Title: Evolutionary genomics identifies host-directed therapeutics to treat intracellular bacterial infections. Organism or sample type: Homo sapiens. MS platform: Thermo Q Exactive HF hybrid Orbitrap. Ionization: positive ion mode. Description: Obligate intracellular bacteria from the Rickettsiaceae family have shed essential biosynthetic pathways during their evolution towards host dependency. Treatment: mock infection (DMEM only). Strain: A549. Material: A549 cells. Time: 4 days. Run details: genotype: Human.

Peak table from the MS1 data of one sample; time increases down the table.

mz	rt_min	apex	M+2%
357.2129	5.68	3.3e5	-
74.0713	5.68	3.2e5	-
760.5118	5.68	2.7e5	-
199.1806	5.68	2.3e5	-
70.0652	5.68	2.4e5	-
88.0757	5.69	1.6e6	-
83.0604	5.69	1.3e6	-
60.0639	5.69	1.0e6	-
130.0975	5.70	7.9e5	-
214.0990	5.71	4.8e5	-
135.1288	5.71	4.4e5	-
734.4962	5.71	3.4e5	16
214.1007	5.72	6.3e5	-
127.1229	5.73	2.1e6	-
84.0808	5.73	2.0e6	-
482.3241	5.73	8.6e5	-
185.1648	5.73	7.0e5	-
137.1414	5.73	5.1e5	-
480.3085	5.74	2.8e5	-
127.1230	5.76	2.1e6	-
812.5429	5.76	4.6e5	-
430.2658	5.76	3.5e5	-
135.1015	5.77	6.9e5	-
214.0799	5.77	6.1e5	-
814.5579	5.77	3.0e5	-
196.1611	5.77	2.4e5	-
100.0757	5.78	2.2e6	-
134.1175	5.78	1.5e6	-
454.2925	5.78	5.0e5	-
241.2036	5.78	3.1e5	-
444.2813	5.78	2.4e5	-
290.1708	5.79	1.7e6	-
259.1474	5.79	3.4e5	-
84.0808	5.79	1.5e6	-
788.5429	5.79	1.1e6	-
116.1070	5.79	3.2e5	-
313.1545	5.80	1.1e6	-
173.1283	5.80	3.2e5	-
790.5585	5.81	2.9e6	14
389.2391	5.81	8.1e5	-
403.2548	5.81	3.2e5	-
345.2130	5.82	6.5e5	-
760.5119	5.82	5.6e5	-
440.3133	5.82	5.0e5	-
262.1105	5.82	4.9e5	-
512.3345	5.82	2.9e5	-
305.1163	5.82	2.3e5	-
627.5341	5.82	2.3e5	-
298.1144	5.83	1.6e6	-
703.5744	5.83	1.5e6	14
344.2541	5.83	8.4e5	-
358.2070	5.83	3.7e5	-
402.2327	5.83	3.2e5	-
337.1422	5.83	3.1e5	-
228.1706	5.83	3.1e5	-
629.5497	5.83	2.9e5	-
275.1421	5.83	2.6e5	-
90.0913	5.84	1.2e6	-
734.4962	5.84	9.2e5	10
152.0566	5.84	7.0e5	-
346.1970	5.84	3.5e5	-
878.5743	5.84	5.8e5	-
876.5591	5.84	2.8e5	-
141.9585	5.85	2.6e6	-
274.1759	5.85	1.7e6	-
112.1121	5.87	1.4e6	-
114.0913	5.87	9.9e5	-
880.5897	5.87	5.1e5	-
317.1816	5.87	2.9e5	-
196.1589	5.87	2.4e5	-
141.9586	5.87	2.8e6	-
240.1017	5.87	5.1e5	-
506.2608	5.87	3.8e5	-
162.1124	5.88	1.2e6	-
191.1026	5.89	1.3e6	-
112.0505	5.89	4.8e5	-
120.1019	5.89	2.0e6	-
852.5588	5.89	3.9e5	-
304.1865	5.89	2.8e5	-
60.0576	5.91	2.7e5	-
854.5735	5.91	2.5e5	-
184.0966	5.91	2.4e5	-
123.1207	5.91	2.3e5	-
314.1806	5.92	5.7e5	-
102.0549	5.92	4.7e5	-
206.1174	5.92	2.5e5	-
100.0757	5.93	2.2e6	-
114.0913	5.93	1.0e6	-
130.0499	5.93	2.8e5	-
84.0808	5.93	9.3e5	-
141.9586	5.94	2.9e6	-
113.9637	5.94	6.4e5	-
287.8885	5.95	2.9e5	-
214.1051	5.95	2.2e5	-
60.0575	5.96	3.3e5	-
114.0913	5.96	1.0e6	-
93.0738	5.96	5.4e5	-
275.1599	5.96	4.6e5	-
328.9151	5.97	4.0e5	-
235.1187	5.97	3.4e5	-
77.0390	5.98	3.6e5	-
88.0869	5.98	1.2e6	-
214.1016	5.98	6.0e5	-
246.1447	5.99	4.9e5	-
272.1602	5.99	3.6e5	-
89.0709	6.00	1.8e6	-
88.0869	6.00	1.3e6	-
118.0862	6.00	8.9e5	-
80.0495	6.00	4.0e5	-
141.9585	6.01	2.8e6	-
84.0444	6.02	4.8e5	-
318.1810	6.03	4.5e5	-
276.1554	6.03	2.5e5	-
83.0604	6.05	9.0e5	-
61.0398	6.05	9.0e5	-
205.1182	6.05	7.9e5	-
100.0757	6.06	2.2e6	-
444.2450	6.06	2.9e5	-
141.9586	6.07	2.5e6	-
314.0914	6.07	3.6e5	-
60.0576	6.07	3.2e5	-
172.9563	6.08	8.0e5	-
60.0640	6.08	7.3e5	-
64.0159	6.09	4.2e5	-
318.8863	6.09	2.8e5	-
112.1123	6.10	1.2e6	-
90.0913	6.11	2.8e6	-
141.9585	6.11	2.4e6	-
88.0757	6.11	7.3e5	-
84.0808	6.11	5.5e5	-
274.1759	6.12	5.4e5	-
265.1545	6.13	6.5e5	-
260.1602	6.13	4.0e5	-
174.9532	6.14	2.7e5	-
147.0765	6.16	4.2e5	-
137.0560	6.16	3.3e5	-
171.1490	6.16	7.7e5	-
246.1447	6.16	3.9e5	-
302.1958	6.16	3.3e5	-
254.2226	6.16	2.4e5	-
221.1697	6.17	2.8e6	-
441.3319	6.17	8.1e5	-
358.1718	6.17	7.7e5	-
93.0738	6.17	7.0e5	-
246.1268	6.17	4.8e5	-
88.1121	6.17	4.5e5	-
123.1169	6.17	3.6e5	-
192.1380	6.17	3.1e5	-
136.6204	6.18	4.2e5	-
214.1476	6.18	2.3e5	-
400.0103	6.18	3.8e5	-
150.1125	6.18	2.7e5	-
146.1652	6.18	2.5e5	-
514.2868	6.19	1.5e6	-
60.0639	6.19	1.1e6	-
93.0574	6.19	1.1e6	-
135.1015	6.19	9.1e5	-
318.1811	6.19	9.0e5	-
130.1590	6.19	4.8e5	-
443.2493	6.19	3.1e5	-
106.0288	6.19	2.7e5	-
114.0913	6.20	1.1e6	-
89.0597	6.20	2.3e5	-
137.5228	6.20	6.6e5	-
136.6209	6.20	6.6e5	-
92.0497	6.20	4.4e5	-
214.1007	6.21	5.1e5	-
110.0600	6.21	2.4e5	-
128.0707	6.21	2.3e5	-
141.0866	6.22	4.7e5	-
149.0232	6.22	3.5e5	-
107.0702	6.22	2.9e5	-
228.0686	6.22	2.3e5	-
243.1828	6.22	2.9e6	-
94.0651	6.22	2.1e6	-
369.0126	6.22	4.9e5	-
217.1545	6.22	4.3e5	-
224.2006	6.22	2.9e5	-
78.0341	6.22	2.5e5	-
100.0757	6.23	2.0e6	-
120.1018	6.23	1.5e6	-
73.0760	6.23	2.8e5	-
133.0758	6.23	2.3e5	-
179.1178	6.24	1.2e6	-
116.0818	6.24	4.1e5	-
198.1764	6.24	2.7e5	-
199.1566	6.25	1.7e6	-
410.0390	6.25	3.0e5	-
173.1396	6.25	2.9e5	-
258.1446	6.25	2.3e5	-
61.0528	6.27	6.5e5	-
124.0586	6.28	2.6e5	-
76.0757	6.28	1.8e6	-
214.1012	6.28	5.9e5	-
77.0390	6.28	4.3e5	-
350.2070	6.30	4.1e5	-
177.0868	6.31	6.4e5	-
85.0283	6.31	6.1e5	-
72.0808	6.31	4.4e5	-
253.1279	6.31	3.7e5	-
313.1253	6.32	2.6e6	-
307.0436	6.32	2.0e6	10
537.1684	6.32	2.0e6	-
314.1456	6.32	1.8e6	-
263.1421	6.32	1.3e6	-
559.1504	6.32	1.1e6	-
270.1544	6.32	9.4e5	-
219.1361	6.32	7.1e5	-
232.1290	6.32	7.1e5	-
412.2091	6.32	4.9e5	-
327.1407	6.32	4.7e5	-
453.2816	6.32	2.8e5	-
67.2708	6.32	2.7e5	-
159.0651	6.32	2.5e5	-
270.0848	6.32	2.3e5	-
138.0428	6.33	5.9e5	-
95.0491	6.33	4.8e5	-
575.1244	6.33	2.9e5	-
77.0390	6.33	3.5e5	-
144.1019	6.33	2.3e5	-
100.0756	6.34	2.0e6	-
283.1763	6.34	1.0e6	-
313.1431	6.34	9.2e5	-
90.0549	6.34	7.4e5	-
110.0712	6.34	5.5e5	-
316.2227	6.34	5.4e5	-
180.1593	6.34	3.6e5	-
344.1562	6.34	2.6e5	-
300.1299	6.35	3.6e5	-
113.9636	6.35	3.8e5	-
60.0445	6.36	3.4e5	-
196.1589	6.36	2.4e5	-
292.0733	6.37	6.6e5	-
215.0482	6.37	7.5e5	-
297.1265	6.37	6.9e5	-
234.1447	6.37	2.7e5	-
214.0799	6.38	5.5e5	-
187.0534	6.38	4.0e5	-
304.1653	6.38	3.7e5	-
546.2813	6.38	3.3e5	-
214.0737	6.38	2.3e5	-
76.0757	6.39	1.9e6	-
241.0583	6.39	7.8e5	-
427.1796	6.39	3.4e5	-
225.0844	6.40	2.8e6	-
90.0549	6.40	1.2e6	-
114.0549	6.40	7.1e5	-
204.1058	6.40	4.2e5	-
248.1603	6.41	9.4e5	-
247.1400	6.41	3.5e5	-
328.0041	6.41	3.3e5	-
100.0756	6.42	2.0e6	-
261.1443	6.43	2.2e6	-
316.2228	6.43	9.4e5	-
191.1025	6.43	8.1e5	-
291.1005	6.43	7.3e5	-
420.1370	6.43	7.0e5	-
522.2824	6.43	4.1e5	-
548.2958	6.43	2.9e5	-
642.3577	6.43	2.6e5	-
362.2078	6.43	2.3e5	-
216.0945	6.44	4.6e5	-
214.1455	6.44	2.3e5	-
77.0390	6.45	3.4e5	-
640.3452	6.46	2.0e6	-
623.3187	6.46	1.4e6	-
141.1134	6.46	1.1e6	-
114.0662	6.46	6.5e5	-
363.2889	6.46	6.4e5	-
147.0763	6.46	4.1e5	-
221.1131	6.46	3.7e5	-
603.3527	6.46	3.1e5	-
703.5749	6.46	3.0e5	-
605.3080	6.46	2.5e5	-
496.2666	6.47	1.9e6	-
86.0600	6.47	5.7e5	-
512.3343	6.47	3.5e5	-
104.0705	6.47	3.1e5	-
309.1375	6.47	2.9e5	-
244.1289	6.47	2.3e5	-
104.0818	6.47	4.2e5	-
122.0811	6.47	3.1e5	-
638.3294	6.48	9.3e5	-
621.3026	6.48	5.2e5	-
303.1058	6.48	4.5e5	-
153.0537	6.48	4.3e5	-
361.2731	6.48	2.6e5	-
167.0813	6.48	2.5e5	-
174.0385	6.49	1.8e6	-
190.0124	6.49	4.2e5	-
196.0939	6.49	3.5e5	-
77.0389	6.49	3.5e5	-
331.1974	6.49	2.6e5	-
278.1595	6.49	2.4e5	-
214.1015	6.49	6.1e5	-
214.0772	6.50	5.9e5	-
214.0994	6.50	5.3e5	-
214.1050	6.50	2.3e5	-
382.2193	6.51	1.5e6	-
498.2825	6.51	1.2e6	-
146.1651	6.51	8.7e5	-
275.2076	6.51	3.3e5	-
253.1521	6.51	2.8e5	-
433.2651	6.51	2.8e5	-
461.3330	6.51	7.9e5	-
232.1674	6.51	3.5e5	-
499.2509	6.51	2.9e5	-
145.1334	6.51	2.6e5	-
304.1652	6.52	1.7e6	-
332.1813	6.52	2.5e5	-
509.3346	6.52	2.4e5	-
228.1958	6.52	2.2e5	-
583.3237	6.53	2.5e6	7
623.3164	6.53	4.9e5	-
341.3045	6.53	2.4e5	-
404.2136	6.53	2.4e5	-
229.0639	6.53	2.3e5	-
618.3608	6.54	2.8e6	7
123.0552	6.54	2.7e6	-
337.1421	6.54	2.3e5	-
375.2233	6.54	2.3e5	-
316.2228	6.54	3.3e5	-
263.1422	6.55	1.8e6	8
102.1277	6.55	1.1e6	-
118.0862	6.56	1.5e6	-
599.3187	6.56	1.3e6	-
616.3452	6.56	8.4e5	-
581.3084	6.56	5.0e5	-
259.1286	6.56	3.6e5	-
187.0534	6.56	2.9e5	-
114.0913	6.56	1.0e6	-
136.0617	6.56	8.7e5	-
93.0738	6.56	6.1e5	-
61.0398	6.56	5.4e5	-
100.1120	6.56	2.5e5	-
218.1135	6.58	2.5e5	-
215.0483	6.58	8.6e5	-
146.1175	6.58	7.6e5	-
313.1326	6.58	4.5e5	-
329.1493	6.59	2.3e6	-
573.3032	6.59	6.9e5	-
295.1650	6.59	6.2e5	-
555.2926	6.59	3.1e5	-
590.3297	6.59	2.3e5	-
577.3634	6.60	8.7e5	-
292.1024	6.60	4.4e5	-
77.0390	6.60	3.5e5	-
274.0919	6.60	3.3e5	-
214.0847	6.62	1.0e6	-
214.0737	6.63	2.6e5	-
495.2381	6.63	3.3e5	-
360.2014	6.63	3.0e5	-
112.1120	6.65	4.2e5	-
61.0398	6.65	3.7e5	-
129.1022	6.65	5.2e5	-
461.2536	6.65	2.3e5	-
100.0757	6.68	1.4e6	-
102.1277	6.68	5.8e5	-
340.0470	6.69	3.2e5	-
721.0549	6.69	2.7e5	-
710.0705	6.69	2.5e5	-
446.0533	6.70	3.8e5	-
552.0599	6.72	5.0e5	-
499.0566	6.72	3.2e5	-
61.0398	6.72	3.1e5	-
714.0646	6.73	5.2e5	-
551.0613	6.73	3.5e5	-
501.0536	6.73	2.5e5	-
265.1116	6.73	1.7e6	5
553.0585	6.73	4.7e5	-
338.0498	6.73	4.0e5	-
122.0712	6.73	3.1e5	-
444.0563	6.73	3.1e5	-
497.0596	6.73	2.7e5	-
555.0554	6.74	2.3e5	-
131.1179	6.75	1.0e6	-
100.0757	6.76	1.2e6	-
554.0569	6.76	3.9e5	-
665.3061	6.76	3.0e5	-
709.0724	6.77	2.0e6	-
717.0606	6.77	2.0e6	-
74.0964	6.77	1.0e6	-
707.0753	6.77	4.8e5	-
112.8957	6.78	1.0e6	-
249.1266	6.78	5.3e5	-
247.1110	6.78	3.9e5	-
177.0434	6.78	2.4e5	-
79.9896	6.79	2.8e5	-
135.1015	6.80	4.6e5	-
188.0705	6.81	1.7e6	-
128.1309	6.81	7.6e5	-
192.0956	6.81	8.6e5	-
209.1221	6.81	5.8e5	-
193.1024	6.81	3.8e5	-
191.0893	6.81	2.8e5	-
79.9897	6.82	4.5e5	-
74.0964	6.83	6.5e5	-
739.9870	6.83	5.5e5	-
199.9697	6.83	2.3e5	-
197.9728	6.83	2.3e5	-
